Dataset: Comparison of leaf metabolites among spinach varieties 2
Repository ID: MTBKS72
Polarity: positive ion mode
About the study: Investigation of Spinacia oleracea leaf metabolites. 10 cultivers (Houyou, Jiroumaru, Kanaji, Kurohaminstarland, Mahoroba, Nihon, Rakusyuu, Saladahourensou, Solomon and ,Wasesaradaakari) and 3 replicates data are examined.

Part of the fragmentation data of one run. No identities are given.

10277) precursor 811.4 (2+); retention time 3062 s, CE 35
665.8 7
666.5 9
680.1 42
681.0 7
722.6 10
723.5 3
727.7 4
736.7 100
737.5 19
787.8 6
788.7 14
793.2 7
794.1 5
801.8 7
1065.4 6
1066.5 4
1164.5 13
1165.5 9
1166.5 3
1221.5 6
1222.5 4

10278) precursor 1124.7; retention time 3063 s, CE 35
994.6 7
995.6 7
1037.6 3
1038.7 4
1065.6 78
1066.6 100
1096.6 4
1105.8 20
1106.7 24

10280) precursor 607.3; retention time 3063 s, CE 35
547.3 100
548.3 17
575.3 7

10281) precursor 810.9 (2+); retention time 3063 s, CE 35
308.3 5
666.1 23
671.3 4
680.1 68
680.9 7
722.6 17
727.6 6
736.3 100
737.1 79
788.1 28
789.0 4
792.8 3
793.6 11
801.6 6
994.4 4
1065.5 12
1066.6 5
1164.5 28
1165.6 16
1221.6 10
1222.6 7

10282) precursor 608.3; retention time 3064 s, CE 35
547.3 100
548.4 45
549.4 3
575.3 6

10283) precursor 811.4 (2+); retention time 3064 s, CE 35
665.7 4
666.3 10
667.0 3
679.8 21
680.5 40
681.5 4
722.8 13
723.7 3
727.6 4
736.3 33
737.1 100
787.8 5
788.6 20
793.7 10
801.8 5
1065.5 7
1066.5 6
1164.5 10
1165.5 16
1166.6 4
1221.6 6
1222.7 7

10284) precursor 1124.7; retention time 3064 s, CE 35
994.6 4
995.6 7
1038.7 4
1065.7 67
1066.7 100
1096.7 4
1105.6 15
1106.6 28

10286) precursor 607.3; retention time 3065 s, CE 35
547.3 100
548.3 20
575.3 7

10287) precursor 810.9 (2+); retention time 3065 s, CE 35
308.2 6
456.3 4
666.1 17
680.1 90
722.7 19
727.7 10
736.3 100
737.0 75
788.1 30
789.0 4
793.0 6
793.7 10
801.7 6
994.4 6
1065.5 10
1066.6 4
1164.5 27
1165.5 20
1221.6 11
1222.6 5

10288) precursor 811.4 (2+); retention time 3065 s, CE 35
666.3 24
679.8 44
680.5 54
722.4 12
723.1 16
727.7 6
736.3 87
736.9 100
737.5 31
787.9 16
788.6 25
793.2 13
794.1 8
801.8 13
994.5 6
1065.5 14
1066.4 8
1164.6 26
1165.5 19
1166.5 7
1221.6 9
1222.6 8

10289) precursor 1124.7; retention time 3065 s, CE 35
994.6 3
995.6 9
1065.8 64
1066.7 100
1096.7 4
1105.8 14
1106.7 26

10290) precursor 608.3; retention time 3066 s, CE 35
547.4 100
548.4 44
575.3 6

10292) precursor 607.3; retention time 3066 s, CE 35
547.4 100
548.4 18
575.4 6

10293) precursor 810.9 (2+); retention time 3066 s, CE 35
308.2 4
439.3 4
456.3 4
666.1 22
680.1 79
681.1 9
722.6 22
727.7 6
736.4 100
737.0 71
788.1 24
789.0 4
793.2 16
794.1 6
801.7 7
994.5 5
1065.5 9
1066.5 6
1164.5 29
1165.5 11
1221.6 11
1222.6 6

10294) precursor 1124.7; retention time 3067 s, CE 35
995.6 8
1065.6 28
1066.7 100
1105.7 5
1106.7 28

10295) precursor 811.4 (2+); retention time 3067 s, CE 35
665.8 6
666.6 11
680.2 57
681.0 11
722.3 6
723.1 13
727.8 5
736.7 100
737.5 23
788.2 21
789.2 7
793.3 10
794.2 3
801.8 7
994.5 4
1065.5 6
1066.5 6
1164.5 17
1165.6 14
1166.6 5
1221.5 7
1222.6 7

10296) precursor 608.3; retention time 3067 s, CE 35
547.4 100
548.4 42
575.3 6

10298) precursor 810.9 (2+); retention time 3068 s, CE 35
308.3 6
665.9 14
666.5 5
680.1 75
680.8 5
722.5 17
723.2 8
727.7 11
736.3 100
737.0 82
788.1 37
789.0 5
792.8 7
793.7 9
801.8 5
994.6 9
1065.4 9
1066.6 6
1164.5 23
1165.6 10
1221.5 10
1222.6 7

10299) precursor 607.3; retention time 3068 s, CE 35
547.3 100
548.3 19
575.3 5

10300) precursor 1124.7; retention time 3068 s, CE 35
994.6 5
995.6 8
1038.7 5
1065.6 78
1066.6 100
1096.7 3
1105.7 18
1106.7 25

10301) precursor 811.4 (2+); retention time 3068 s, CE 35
308.2 3
666.1 12
679.8 23
680.6 31
722.8 13
723.6 4
727.7 3
736.7 100
737.5 15
788.1 19
789.0 5
793.4 5
794.2 4
801.9 6
1065.5 6
1066.6 5
1164.5 16
1165.5 10
1221.5 5
1222.6 6

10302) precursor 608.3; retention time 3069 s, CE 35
547.4 100
548.3 44
549.4 3
575.4 6
576.4 3

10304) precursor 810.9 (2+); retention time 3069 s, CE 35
456.2 4
665.8 18
666.5 15
680.1 86
680.9 12
722.6 20
727.8 9
736.4 100
737.1 95
788.2 27
793.2 15
793.8 7
801.6 7
994.5 6
995.6 5
1065.5 14
1066.6 8
1164.5 35
1165.6 19
1166.6 4
1221.6 12
1222.6 6

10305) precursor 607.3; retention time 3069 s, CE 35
547.4 100
548.3 18
575.3 6

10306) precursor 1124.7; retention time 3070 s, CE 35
994.6 3
995.7 7
1038.7 4
1065.7 37
1066.6 100
1096.7 5
1105.7 7
1106.7 24

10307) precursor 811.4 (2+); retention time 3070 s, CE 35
666.2 11
667.0 4
680.2 52
681.1 10
722.4 6
723.1 10
727.7 4
736.6 100
737.4 21
788.2 17
789.1 5
793.4 9
794.1 4
801.8 7
994.6 3
1065.5 8
1066.6 3
1164.6 15
1165.6 11
1166.6 4
1221.6 5
1222.6 4

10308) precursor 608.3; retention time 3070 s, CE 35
547.3 100
548.3 45
549.3 4
575.4 6
576.4 3

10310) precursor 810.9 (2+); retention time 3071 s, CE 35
666.1 22
679.8 53
680.5 37
722.5 14
723.1 11
727.5 4
728.2 5
736.3 100
737.0 95
780.2 4
788.1 30
793.1 12
793.9 9
801.7 8
994.4 9
1065.6 12
1066.4 6
1164.6 26
1165.6 17
1166.6 4
1221.5 11
1222.6 7

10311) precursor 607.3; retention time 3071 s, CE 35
395.3 3
547.3 100
548.3 21
575.3 6

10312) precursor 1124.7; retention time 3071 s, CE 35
994.6 5
995.7 8
1038.7 4
1065.8 82
1066.7 100
1096.8 4
1105.7 15
1106.7 28

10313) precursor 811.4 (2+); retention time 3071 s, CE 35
666.2 11
667.1 3
679.9 18
680.6 33
681.6 3
722.8 12
723.4 4
727.8 4
736.7 100
737.5 19
788.2 16
789.1 6
793.7 7
801.8 4
1065.4 5
1066.5 5
1164.5 12
1165.6 11
1166.7 3
1221.6 3
1222.7 6

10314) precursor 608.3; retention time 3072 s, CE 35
547.3 100
548.4 42
549.3 4
575.3 6

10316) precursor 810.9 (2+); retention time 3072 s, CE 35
666.0 12
680.1 45
681.0 4
722.4 7
723.1 5
727.7 4
736.6 100
737.5 9
787.9 10
788.5 10
793.4 5
801.8 4
994.4 4
1065.5 8
1066.5 4
1164.5 17
1165.6 9
1221.6 6
1222.6 5

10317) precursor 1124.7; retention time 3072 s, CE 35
994.6 7
995.7 7
1038.6 4
1065.6 88
1066.6 100
1095.7 3
1096.7 5
1105.6 20
1106.6 25

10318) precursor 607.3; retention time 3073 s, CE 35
547.3 100
548.4 20
575.3 7

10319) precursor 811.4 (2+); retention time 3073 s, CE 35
666.2 12
680.2 44
681.1 8
722.5 4
723.2 10
727.8 4
736.7 100
737.5 17
788.2 14
789.0 6
793.3 7
794.0 5
801.9 7
994.5 3
1065.5 6
1066.5 5
1164.6 11
1165.6 14
1221.6 4
1222.6 7

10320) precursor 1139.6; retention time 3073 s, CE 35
1010.6 4
1081.6 100
1121.6 38

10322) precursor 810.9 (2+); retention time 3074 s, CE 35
308.3 6
665.8 10
666.5 7
680.1 68
681.0 8
722.4 14
723.1 14
727.7 6
736.4 100
737.0 74
780.4 5
787.9 19
788.6 18
793.1 6
793.9 8
801.8 8
1065.5 10
1066.6 7
1164.6 21
1165.5 16
1221.6 13
1222.6 8

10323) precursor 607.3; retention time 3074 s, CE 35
547.4 100
548.4 17
575.3 6

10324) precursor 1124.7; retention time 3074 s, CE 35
995.7 6
1038.6 4
1065.6 29
1066.6 100
1105.9 8
1106.7 24

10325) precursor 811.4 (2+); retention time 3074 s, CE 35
665.9 6
666.6 8
679.8 17
680.5 33
722.8 12
728.7 4
736.7 100
737.5 17
788.2 15
788.9 6
793.4 5
794.1 4
801.8 6
994.6 3
1065.5 7
1066.5 6
1164.6 11
1165.6 12
1221.6 4
1222.6 4

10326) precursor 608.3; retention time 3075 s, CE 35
547.3 100
548.3 42
575.4 7

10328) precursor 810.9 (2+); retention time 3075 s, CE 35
308.2 5
665.9 14
666.5 6
680.1 76
681.0 7
722.3 9
723.0 14
727.7 7
728.4 4
736.4 100
737.1 70
788.1 28
793.2 11
794.0 7
802.0 6
994.5 7
1065.5 11
1066.5 6
1164.5 26
1165.5 19
1221.6 11
1222.5 6

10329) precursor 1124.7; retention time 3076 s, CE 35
994.6 8
995.6 6
1037.6 3
1038.7 4
1065.7 90
1066.6 100
1095.7 4
1096.7 4
1105.7 20
1106.7 28

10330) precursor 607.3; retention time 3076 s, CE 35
547.3 100
548.4 19
575.3 6

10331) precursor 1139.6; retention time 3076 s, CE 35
1010.6 5
1081.0 6
1081.6 100
1121.6 42

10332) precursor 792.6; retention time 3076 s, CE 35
335.4 8
353.4 6
405.2 5
423.1 8
563.6 3
599.6 16
648.3 3
739.4 9
757.3 100
775.5 7

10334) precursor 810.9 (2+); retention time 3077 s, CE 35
665.8 8
666.5 10
671.4 3
680.1 49
680.9 7
722.4 7
723.0 6
736.6 100
737.5 11
788.1 25
793.5 12
801.7 4
1065.4 8
1066.5 3
1164.6 18
1165.6 9
1221.5 8
1222.5 4

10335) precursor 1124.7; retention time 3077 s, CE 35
994.6 9
995.6 6
1037.7 4
1038.7 3
1065.7 100
1066.7 89
1095.7 4
1096.7 3
1105.7 22
1106.7 22

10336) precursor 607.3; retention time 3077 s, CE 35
395.2 4
547.4 100
548.3 18
575.3 6

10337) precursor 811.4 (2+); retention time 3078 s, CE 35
665.8 6
666.6 5
680.1 46
681.0 10
722.7 13
727.7 4
728.4 5
736.7 100
737.5 17
787.9 8
788.7 16
793.5 8
794.5 3
802.1 5
994.4 4
1065.5 6
1066.6 5
1164.6 14
1165.5 8
1221.6 5
1222.6 4

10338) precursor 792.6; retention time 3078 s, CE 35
261.3 6
321.3 3
335.3 7
353.3 8
387.4 9
405.4 4
423.3 11
581.6 3
599.5 5
735.5 5
739.3 8
756.8 7
757.4 100
775.0 11
775.6 12

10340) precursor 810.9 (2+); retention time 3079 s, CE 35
308.3 5
666.1 24
667.1 4
679.8 55
680.5 41
722.6 20
723.6 4
728.2 9
736.4 100
737.0 78
788.1 27
792.9 7
793.7 10
801.7 10
994.4 7
1065.5 12
1066.6 5
1164.6 30
1165.6 17
1166.6 4
1221.5 10
1222.6 8

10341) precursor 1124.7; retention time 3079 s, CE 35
994.7 8
995.7 7
1037.7 4
1038.7 4
1065.7 100
1066.6 96
1095.7 4
1096.6 3
1105.7 24
1106.7 25

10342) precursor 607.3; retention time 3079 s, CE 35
395.3 5
547.4 100
548.4 19
575.3 6

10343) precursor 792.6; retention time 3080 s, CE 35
335.2 6
351.3 3
353.4 7
369.4 4
405.0 4
423.0 7
423.7 3
489.5 4
581.4 4
599.6 5
707.6 4
718.1 4
721.5 5
739.7 7
757.3 100
775.6 14

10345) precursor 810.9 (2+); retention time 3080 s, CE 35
439.1 4
456.3 4
666.1 25
680.1 82
681.0 10
722.6 24
727.3 6
728.2 6
736.4 100
737.1 72
788.1 30
789.0 4
793.5 12
801.8 8
994.5 6
995.5 4
1065.4 11
1066.5 6
1164.5 26
1165.5 14
1221.7 12
1222.7 7

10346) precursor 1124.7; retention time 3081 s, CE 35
994.7 4
995.6 5
1038.7 4
1065.6 47
1066.6 100
1096.6 3
1105.6 9
1106.7 24

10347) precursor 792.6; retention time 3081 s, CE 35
335.3 5
351.0 5
353.1 13
353.7 3
405.4 5
423.3 14
461.5 3
545.4 3
599.5 11
739.4 5
743.2 3
757.3 100
775.5 11

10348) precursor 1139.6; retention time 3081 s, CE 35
1010.6 3
1081.6 100
1121.6 36

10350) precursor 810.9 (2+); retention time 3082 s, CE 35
666.1 11
680.1 47
681.1 4
722.7 17
727.7 3
736.6 100
737.5 9
788.1 23
793.1 8
794.0 4
801.6 4
994.4 3
1065.5 8
1066.6 4
1164.5 18
1165.5 8
1221.6 8
1222.6 5

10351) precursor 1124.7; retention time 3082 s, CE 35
995.7 8
1038.6 4
1065.8 33
1066.7 100
1096.8 3
1105.9 7
1106.8 29

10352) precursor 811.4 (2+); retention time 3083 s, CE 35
666.3 15
667.0 5
680.2 49
680.9 12
722.9 15
723.5 4
727.8 6
728.7 5
736.5 45
737.1 100
738.0 4
788.3 17
789.1 10
793.6 19
801.9 5
1065.6 5
1066.5 6
1164.6 13
1165.6 18
1166.6 6
1221.6 5
1222.5 8
